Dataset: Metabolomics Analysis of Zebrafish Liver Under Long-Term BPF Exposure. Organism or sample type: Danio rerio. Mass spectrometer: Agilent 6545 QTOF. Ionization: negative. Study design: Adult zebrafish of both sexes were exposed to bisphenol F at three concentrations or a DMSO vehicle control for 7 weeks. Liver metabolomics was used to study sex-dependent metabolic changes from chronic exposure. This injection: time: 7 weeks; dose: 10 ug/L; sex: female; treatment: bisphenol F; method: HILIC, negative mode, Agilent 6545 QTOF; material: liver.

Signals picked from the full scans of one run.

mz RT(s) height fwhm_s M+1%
201.0 351 3.5e2 20 -
107.0 352 3.9e2 9 -
157.1 352 3.8e2 9 -
349.2 353 4.4e2 12 -
360.0 353 3.2e2 13 -
242.1 354 3.9e2 20 -
546.2 355 3.9e2 5 -
199.0 356 4.4e2 5 -
308.1 357 3.6e2 5 -
505.1 363 3.6e2 5 -
358.0 364 4.0e2 5 -
157.1 365 3.1e2 24 -
374.0 367 4.2e2 5 -
82.0 368 4.3e2 7 -
320.1 368 3.8e2 7 -
999.1 369 4.0e2 8 -
81.0 374 4.0e2 135 -
155.1 379 3.9e2 5 -
83.0 380 4.4e2 11 -
165.0 380 3.5e2 18 -
293.2 381 2.9e2 6 -
560.9 382 3.7e2 25 -
143.1 382 3.3e2 19 -
121.0 383 3.4e2 11 -
365.1 384 3.9e2 7 -
125.0 384 3.4e2 7 -
187.0 384 2.9e2 9 -
105.9 387 3.3e2 31 -
299.1 390 4.2e2 5 -
466.1 395 2.9e2 7 -
237.1 395 2.7e2 5 -
263.1 396 3.2e2 11 -
121.0 398 3.5e2 12 -
446.1 398 3.2e2 10 -
324.1 400 3.9e2 4 -
236.0 400 3.7e2 4 -
693.1 400 3.4e2 4 -
193.0 404 2.9e2 9 -
272.1 405 4.1e2 7 -
258.0 405 3.9e2 4 -
